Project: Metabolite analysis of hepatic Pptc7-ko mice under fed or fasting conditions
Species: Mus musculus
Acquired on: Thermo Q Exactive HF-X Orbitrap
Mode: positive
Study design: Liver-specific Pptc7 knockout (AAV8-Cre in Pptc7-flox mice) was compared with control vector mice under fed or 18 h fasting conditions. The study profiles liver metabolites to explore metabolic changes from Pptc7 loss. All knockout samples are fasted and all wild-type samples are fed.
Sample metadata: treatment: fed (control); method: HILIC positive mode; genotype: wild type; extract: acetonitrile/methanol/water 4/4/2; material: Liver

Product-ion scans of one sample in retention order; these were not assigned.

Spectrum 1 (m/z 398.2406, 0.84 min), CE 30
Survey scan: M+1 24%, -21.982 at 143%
#1 (398.2410,100)

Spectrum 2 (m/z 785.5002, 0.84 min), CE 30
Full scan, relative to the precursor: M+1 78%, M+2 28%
#1 (123.0554,100)
#2 (495.2653,92)
#3 (551.3278,40)
#4 (439.2025,16)
#5 (607.3902,7)

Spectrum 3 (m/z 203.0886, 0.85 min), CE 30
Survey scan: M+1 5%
#1 (203.0888,100)
#2 (161.0788,1)

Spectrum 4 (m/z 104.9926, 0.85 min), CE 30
#1 (79.0547,100)
#2 (78.0344,92)
#3 (69.0072,69)
#4 (91.8796,66)
#5 (69.0348,63)

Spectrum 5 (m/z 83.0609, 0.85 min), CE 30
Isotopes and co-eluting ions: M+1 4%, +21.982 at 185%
#1 (83.0609,100)
#2 (56.0501,4)
#3 (55.0549,1)

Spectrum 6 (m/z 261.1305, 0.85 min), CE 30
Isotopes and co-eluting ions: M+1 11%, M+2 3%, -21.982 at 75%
#1 (261.1306,100)

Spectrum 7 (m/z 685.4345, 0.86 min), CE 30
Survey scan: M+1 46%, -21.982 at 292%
#1 (685.4346,100)
#2 (670.4138,1)

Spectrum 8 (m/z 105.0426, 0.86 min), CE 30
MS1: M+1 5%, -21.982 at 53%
#1 (105.0450,100)
#2 (79.0546,12)
#3 (103.0544,11)
#4 (85.0581,7)
#5 (98.8896,6)
#6 (60.0220,5)

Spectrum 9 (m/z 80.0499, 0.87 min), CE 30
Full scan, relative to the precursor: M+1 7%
#1 (80.0500,100)
#2 (53.0392,1)

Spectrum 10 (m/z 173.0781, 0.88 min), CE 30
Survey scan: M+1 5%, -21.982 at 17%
#1 (173.0784,100)
#2 (173.1647,1)

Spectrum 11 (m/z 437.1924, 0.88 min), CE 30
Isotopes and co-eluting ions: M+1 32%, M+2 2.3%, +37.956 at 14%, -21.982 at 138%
#1 (437.1929,100)
#2 (303.1197,3)

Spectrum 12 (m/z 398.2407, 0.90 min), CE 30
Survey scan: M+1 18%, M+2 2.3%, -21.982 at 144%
#1 (398.2410,100)

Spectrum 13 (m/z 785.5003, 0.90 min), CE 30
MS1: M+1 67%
#1 (123.0554,100)
#2 (495.2651,86)
#3 (551.3276,37)
#4 (439.2025,15)
#5 (607.3899,7)

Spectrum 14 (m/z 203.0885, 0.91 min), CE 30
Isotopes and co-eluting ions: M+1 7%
#1 (203.0887,100)

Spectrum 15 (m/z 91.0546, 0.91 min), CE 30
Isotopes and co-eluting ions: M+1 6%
#1 (91.0547,100)
#2 (65.0392,14)

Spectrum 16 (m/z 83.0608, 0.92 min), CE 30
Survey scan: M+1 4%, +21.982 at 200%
#1 (83.0609,100)
#2 (56.0501,4)
#3 (55.0549,2)

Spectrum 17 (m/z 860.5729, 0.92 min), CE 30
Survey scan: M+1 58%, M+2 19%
#1 (198.1276,100)
#2 (91.0547,53)
#3 (181.1009,11)
#4 (106.0654,4)

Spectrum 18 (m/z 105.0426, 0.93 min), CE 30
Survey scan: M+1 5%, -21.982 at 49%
#1 (105.0448,100)
#2 (60.9376,51)

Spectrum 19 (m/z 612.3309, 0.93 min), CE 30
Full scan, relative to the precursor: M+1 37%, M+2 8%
#1 (198.1275,100)
#2 (91.0546,36)
#3 (181.1009,9)
#4 (106.0653,3)

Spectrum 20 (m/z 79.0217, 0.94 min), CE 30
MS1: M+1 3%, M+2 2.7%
#1 (79.0218,100)
#2 (63.9984,53)
#3 (61.0113,23)
#4 (62.0191,6)
#5 (62.9905,2)

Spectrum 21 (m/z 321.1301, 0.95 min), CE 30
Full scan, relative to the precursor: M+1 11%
#1 (321.1305,100)
#2 (187.0573,1)

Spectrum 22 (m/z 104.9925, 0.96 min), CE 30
#1 (79.0546,100)
#2 (61.0777,56)
#3 (103.0543,54)
#4 (71.9555,53)
#5 (103.0370,52)
#6 (53.0413,49)
#7 (72.0862,47)

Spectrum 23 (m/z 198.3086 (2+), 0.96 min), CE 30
#1 (91.0547,100)
#2 (181.1009,12)
#3 (106.0654,5)

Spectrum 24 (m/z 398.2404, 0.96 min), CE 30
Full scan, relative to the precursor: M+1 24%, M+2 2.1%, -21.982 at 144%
#1 (398.2410,100)

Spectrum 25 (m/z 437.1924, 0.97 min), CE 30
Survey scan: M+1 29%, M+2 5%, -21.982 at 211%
#1 (437.1928,100)
#2 (303.1197,3)

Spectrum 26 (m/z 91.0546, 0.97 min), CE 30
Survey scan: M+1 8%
#1 (91.0546,100)
#2 (65.0392,13)

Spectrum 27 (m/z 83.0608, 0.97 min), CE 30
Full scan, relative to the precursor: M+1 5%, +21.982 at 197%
#1 (83.0608,100)
#2 (56.0501,3)
#3 (55.0548,2)

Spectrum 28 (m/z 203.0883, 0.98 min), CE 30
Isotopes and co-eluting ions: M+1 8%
#1 (203.0887,100)
#2 (86.0968,4)
#3 (115.9541,1)

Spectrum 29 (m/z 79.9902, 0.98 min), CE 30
#1 (63.9983,100)
#2 (62.0145,81)
#3 (65.0016,63)
#4 (64.9977,56)
#5 (53.0392,33)
#6 (53.0028,32)
#7 (62.0106,30)
#8 (63.0224,19)

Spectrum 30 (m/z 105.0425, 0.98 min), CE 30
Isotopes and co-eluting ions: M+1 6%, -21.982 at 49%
#1 (103.0546,100)
#2 (102.8497,72)
#3 (78.8747,71)
#4 (97.9323,64)

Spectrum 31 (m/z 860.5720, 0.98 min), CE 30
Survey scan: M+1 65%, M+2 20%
#1 (198.1275,100)
#2 (91.0546,50)
#3 (181.1009,11)
#4 (106.0654,4)

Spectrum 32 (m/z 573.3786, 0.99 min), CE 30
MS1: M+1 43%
#1 (198.1275,100)
#2 (91.0546,29)
#3 (181.1008,7)
#4 (106.0653,3)

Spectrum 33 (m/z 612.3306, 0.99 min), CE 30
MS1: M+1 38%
#1 (198.1275,100)
#2 (91.0546,38)
#3 (181.1008,10)
#4 (106.0653,3)

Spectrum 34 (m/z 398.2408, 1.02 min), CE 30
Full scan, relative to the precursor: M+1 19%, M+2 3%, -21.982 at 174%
#1 (398.2407,100)

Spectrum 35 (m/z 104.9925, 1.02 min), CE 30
#1 (79.0546,100)
#2 (93.1243,59)
#3 (59.0690,58)

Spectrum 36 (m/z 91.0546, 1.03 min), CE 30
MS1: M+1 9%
#1 (91.0547,100)
#2 (65.0392,14)

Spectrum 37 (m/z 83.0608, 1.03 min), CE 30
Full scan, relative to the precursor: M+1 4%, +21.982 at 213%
#1 (83.0609,100)
#2 (56.0501,3)
#3 (55.0549,1)

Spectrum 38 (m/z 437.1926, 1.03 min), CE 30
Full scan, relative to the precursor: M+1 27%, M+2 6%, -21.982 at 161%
#1 (437.1927,100)
#2 (303.1196,2)

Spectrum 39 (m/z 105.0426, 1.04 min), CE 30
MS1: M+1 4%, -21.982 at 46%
#1 (79.0546,100)
#2 (103.0544,76)
#3 (82.0841,73)

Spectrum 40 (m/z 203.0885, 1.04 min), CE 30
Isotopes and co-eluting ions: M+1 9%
#1 (203.0888,100)
#2 (86.0969,15)
#3 (115.9540,1)

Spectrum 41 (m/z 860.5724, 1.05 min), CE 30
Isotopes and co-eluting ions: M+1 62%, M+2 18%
#1 (198.1276,100)
#2 (91.0547,52)
#3 (181.1009,10)
#4 (106.0654,4)

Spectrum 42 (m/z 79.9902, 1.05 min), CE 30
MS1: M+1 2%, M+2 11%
#1 (53.0392,100)
#2 (65.0017,35)
#3 (63.9984,34)

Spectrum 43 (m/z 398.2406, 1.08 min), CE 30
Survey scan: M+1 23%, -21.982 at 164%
#1 (398.2409,100)
#2 (398.4341,1)

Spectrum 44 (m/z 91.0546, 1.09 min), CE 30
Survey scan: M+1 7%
#1 (91.0547,100)
#2 (65.0392,13)

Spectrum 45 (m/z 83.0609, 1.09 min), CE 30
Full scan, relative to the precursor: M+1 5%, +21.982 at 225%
#1 (83.0609,100)
#2 (56.0501,3)
#3 (55.0549,1)

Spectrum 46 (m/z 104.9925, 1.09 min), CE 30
#1 (79.0547,100)
#2 (83.3832,72)
#3 (101.7222,69)
#4 (95.6956,69)
#5 (68.7944,65)
#6 (102.4530,63)
#7 (96.3965,61)
#8 (87.1790,60)
#9 (63.3352,60)

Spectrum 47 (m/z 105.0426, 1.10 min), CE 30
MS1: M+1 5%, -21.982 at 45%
#1 (79.0547,100)
#2 (71.0606,70)
#3 (96.9801,62)
#4 (76.1029,61)

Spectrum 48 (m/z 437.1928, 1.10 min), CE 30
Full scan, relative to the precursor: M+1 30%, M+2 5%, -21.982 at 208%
#1 (437.1929,100)
#2 (303.1198,2)

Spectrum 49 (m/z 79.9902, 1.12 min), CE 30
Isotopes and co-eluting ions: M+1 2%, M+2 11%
#1 (53.0392,100)
#2 (53.0029,74)

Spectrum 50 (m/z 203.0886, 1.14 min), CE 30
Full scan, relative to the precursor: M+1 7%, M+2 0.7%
#1 (203.0887,100)
#2 (86.0968,2)

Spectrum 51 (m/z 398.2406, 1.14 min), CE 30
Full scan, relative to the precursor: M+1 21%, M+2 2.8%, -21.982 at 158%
#1 (398.2409,100)
#2 (398.4347,1)

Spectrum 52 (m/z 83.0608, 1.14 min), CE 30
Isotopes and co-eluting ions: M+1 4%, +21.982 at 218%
#1 (83.0609,100)
#2 (56.0502,5)
#3 (55.0549,1)

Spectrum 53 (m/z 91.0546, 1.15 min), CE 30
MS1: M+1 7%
#1 (91.0547,100)
#2 (65.0392,15)

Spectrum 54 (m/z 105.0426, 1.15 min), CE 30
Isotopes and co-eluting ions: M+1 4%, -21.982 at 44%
#1 (79.0547,100)
#2 (96.1058,61)
#3 (51.9939,60)
#4 (102.9600,56)

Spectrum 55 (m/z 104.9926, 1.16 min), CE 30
#1 (61.0846,100)
#2 (51.9373,65)
#3 (69.0013,61)

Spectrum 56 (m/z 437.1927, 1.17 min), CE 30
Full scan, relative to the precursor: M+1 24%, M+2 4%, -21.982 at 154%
#1 (437.1928,100)
#2 (303.1197,2)

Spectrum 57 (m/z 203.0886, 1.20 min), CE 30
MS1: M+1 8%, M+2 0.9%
#1 (203.0887,100)
#2 (72.0813,2)

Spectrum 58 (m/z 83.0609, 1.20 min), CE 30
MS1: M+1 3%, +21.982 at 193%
#1 (83.0609,100)
#2 (56.0501,4)
#3 (55.0548,1)

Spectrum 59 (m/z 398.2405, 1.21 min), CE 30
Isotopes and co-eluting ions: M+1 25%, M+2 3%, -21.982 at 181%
#1 (398.2409,100)
#2 (398.4346,1)

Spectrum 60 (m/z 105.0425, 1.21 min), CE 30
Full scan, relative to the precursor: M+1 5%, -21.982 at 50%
#1 (79.0546,100)
#2 (78.9040,62)
#3 (50.9498,61)
